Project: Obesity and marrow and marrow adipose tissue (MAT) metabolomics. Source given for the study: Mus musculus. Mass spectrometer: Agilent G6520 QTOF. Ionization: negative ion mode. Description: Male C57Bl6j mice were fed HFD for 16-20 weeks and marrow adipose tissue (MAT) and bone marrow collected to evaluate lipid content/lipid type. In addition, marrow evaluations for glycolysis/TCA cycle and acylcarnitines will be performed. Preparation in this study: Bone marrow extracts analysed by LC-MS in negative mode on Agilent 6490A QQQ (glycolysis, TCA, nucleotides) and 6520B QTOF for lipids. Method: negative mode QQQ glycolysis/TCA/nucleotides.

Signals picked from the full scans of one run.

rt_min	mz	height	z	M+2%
8.87	250.043	1.6e3	-	-
8.87	529.295	9.5e2	-	-
8.87	503.279	9.2e2	1	64
8.89	330.981	1.2e3	-	-
8.89	194.913	1.1e3	-	-
8.90	94.927	1.6e3	-	-
8.90	212.932	1.1e3	-	-
8.90	472.249	8.9e2	-	-
8.92	235.000	8.5e2	-	-
8.94	275.108	1.1e3	-	-
8.94	330.092	1.0e3	-	-
8.94	176.987	9.4e2	-	-
8.94	311.912	8.8e2	-	-
8.95	275.056	8.5e2	-	-
8.97	280.987	8.3e2	-	-
8.99	250.041	1.4e3	-	-
8.99	317.095	1.3e3	-	-
8.99	310.905	1.2e3	-	-
8.99	461.273	8.0e2	-	-
9.00	389.124	1.4e3	-	-
9.00	332.919	8.2e2	-	-
9.02	253.012	1.3e3	-	-
9.02	311.173	8.1e2	-	-
9.04	270.799	8.3e2	-	-
9.05	341.036	1.6e3	-	-
9.07	328.020	7.6e2	-	-
9.09	59.015	1.8e3	-	-
9.09	92.929	1.7e3	-	-
9.09	116.968	1.2e3	-	-
9.09	157.125	9.9e2	-	-
9.09	343.108	8.0e2	-	-
9.10	389.126	1.5e3	-	-
9.10	313.912	8.6e2	-	-
9.10	251.035	7.8e2	-	-
9.15	116.966	1.3e3	-	-
9.15	332.924	8.1e2	-	-
9.17	268.903	1.2e3	-	-
9.17	171.140	1.2e3	-	-
9.17	280.986	8.0e2	-	-
9.17	265.150	7.8e2	-	-
9.19	266.806	9.1e2	-	-
9.19	275.106	9.1e2	-	-
9.19	253.218	8.2e2	-	-
9.19	325.186	7.7e2	-	-
9.20	330.981	1.3e3	-	-
9.20	299.205	9.1e2	-	-
9.20	252.979	8.8e2	-	-
9.22	291.101	7.6e2	-	-
9.24	538.961	1.0e3	-	-
9.24	311.912	8.1e2	-	-
9.24	501.264	8.0e2	-	-
9.25	372.139	9.1e2	-	-
9.25	270.802	9.0e2	-	-
9.25	276.934	7.8e2	-	-
9.27	333.110	9.0e2	-	-
9.27	461.266	7.8e2	-	-
9.29	388.136	1.6e3	-	-
9.29	136.893	1.4e3	-	-
9.29	330.087	9.0e2	-	-
9.30	389.124	1.6e3	-	-
9.30	502.258	9.4e2	-	-
9.32	176.985	9.9e2	-	-
9.32	430.977	9.0e2	-	-
9.34	263.057	1.6e3	-	-
9.34	152.940	1.0e3	-	-
9.34	275.057	9.7e2	-	-
9.34	343.110	8.8e2	-	-
9.37	318.067	1.2e3	-	-
9.37	367.065	9.6e2	-	-
9.37	269.250	8.2e2	-	-
9.38	212.932	1.1e3	-	-
9.40	297.034	9.8e2	-	-
9.40	501.271	8.0e2	-	-
9.43	346.096	1.3e3	-	-
9.45	331.109	1.6e3	-	-
9.47	330.977	1.2e3	-	-
9.47	529.287	1.0e3	-	-
9.48	281.251	1.2e3	-	-
9.48	291.099	7.6e2	-	-
9.50	253.018	1.2e3	-	-
9.52	177.042	1.3e3	-	-
9.53	380.979	1.4e3	-	-
9.55	501.266	1.1e3	-	-
9.55	291.103	8.8e2	-	-
9.55	474.248	8.7e2	-	-
9.57	326.025	1.5e3	-	-
9.57	241.219	1.4e3	-	-
9.57	290.908	9.1e2	-	-
9.57	259.925	8.5e2	-	-
9.57	343.102	7.7e2	-	-
9.58	233.046	1.2e3	-	-
9.58	489.280	1.2e3	-	-
9.63	503.281	1.2e3	-	-
9.63	194.912	1.2e3	-	-
9.63	252.980	1.2e3	-	-
9.63	251.031	9.9e2	-	-
9.63	372.134	9.1e2	-	-
9.63	152.940	8.6e2	-	-
9.63	333.107	7.7e2	-	-
9.70	488.276	1.0e3	-	-
9.72	367.067	8.1e2	-	-
9.73	444.979	8.1e2	-	-
9.75	489.280	1.2e3	-	-
9.75	194.909	1.1e3	-	-
9.77	325.187	8.3e2	-	-
9.78	250.044	1.8e3	-	-
9.78	330.981	1.1e3	-	-
9.78	177.044	1.0e3	-	-
9.78	171.138	1.0e3	-	-
9.78	128.032	9.2e2	-	-
9.80	289.913	1.2e3	-	-
9.80	290.072	1.2e3	-	-
9.80	311.169	7.8e2	-	-
9.82	502.260	9.4e2	-	-
9.83	268.905	1.6e3	-	-
9.83	297.036	9.1e2	-	-
9.83	235.000	8.3e2	-	-
9.85	317.094	1.6e3	-	-
9.85	193.057	1.1e3	-	-
9.85	372.137	9.3e2	-	-
9.87	177.040	1.1e3	-	-
9.87	176.985	1.1e3	-	-
9.87	319.093	7.9e2	-	-
9.88	195.037	1.3e3	-	-
9.88	391.126	8.0e2	-	-
9.90	227.204	1.7e3	-	-
9.90	122.969	8.0e2	-	-
9.90	313.913	7.8e2	-	-
9.92	346.094	1.2e3	-	-
9.93	330.981	1.2e3	-	-
9.93	275.056	1.2e3	-	-
9.93	415.179	8.4e2	-	-
9.95	390.130	1.1e3	-	-
9.95	403.001	1.1e3	-	-
9.97	250.045	1.6e3	-	-
9.97	193.056	1.4e3	-	-
9.97	209.070	8.5e2	-	-
9.98	501.270	1.1e3	-	-
9.98	502.252	9.6e2	-	-
10.00	318.069	1.2e3	-	-
10.00	343.104	7.8e2	-	-
10.03	275.106	1.0e3	-	-
10.03	501.261	1.0e3	-	-
10.03	177.043	9.7e2	-	-
10.06	341.036	1.6e3	-	-
10.06	212.932	1.2e3	-	-
10.06	367.063	1.0e3	-	-
10.06	358.160	8.3e2	-	-
10.10	268.903	1.6e3	-	-
10.11	330.084	9.3e2	-	-
10.11	333.110	8.9e2	-	-
10.11	365.035	7.6e2	-	-
10.13	171.141	9.2e2	-	-
10.13	209.065	8.7e2	-	-
10.13	587.349	7.9e2	-	-
10.15	488.267	1.1e3	-	-
10.15	330.976	1.1e3	-	-
10.15	290.073	9.3e2	-	-
10.16	263.058	1.5e3	-	-
10.16	297.032	1.2e3	-	-
10.18	281.250	1.1e3	-	-
10.18	251.034	8.1e2	-	-
10.20	209.067	1.2e3	-	-
10.20	290.913	1.1e3	-	-
10.20	180.993	8.5e2	-	-
10.20	343.105	7.8e2	-	-
10.20	291.103	7.8e2	-	-
10.20	313.911	7.7e2	-	-
10.21	326.026	1.6e3	-	-
10.21	290.068	9.1e2	-	-
10.21	306.063	9.1e2	-	-
10.21	531.291	8.5e2	-	-
10.23	502.254	1.2e3	-	-
10.26	318.069	1.3e3	-	-
10.26	330.085	1.0e3	-	-
10.26	624.329	9.4e2	-	-
10.28	253.017	1.2e3	-	-
10.28	360.145	9.3e2	-	-
10.28	270.900	7.6e2	-	-
10.30	515.285	1.3e3	-	-
10.30	257.929	9.5e2	-	-
10.30	340.039	7.8e2	-	-
10.31	488.277	1.0e3	-	-
10.31	367.069	1.0e3	-	-
10.31	325.189	8.6e2	-	-
10.33	177.042	1.0e3	-	-
10.33	198.957	9.2e2	-	-
10.35	290.909	9.0e2	-	-
10.36	194.911	1.1e3	-	-
10.36	269.248	7.5e2	-	-
10.38	212.931	1.2e3	-	-
10.38	275.107	1.0e3	-	-
10.38	290.915	8.6e2	-	-
10.40	391.122	8.9e2	-	-
10.43	285.103	1.3e3	-	-
10.45	515.283	1.5e3	-	-
10.45	471.256	1.0e3	-	-
10.45	230.990	8.1e2	-	-
10.46	250.045	1.7e3	-	-
10.46	319.092	8.2e2	-	-
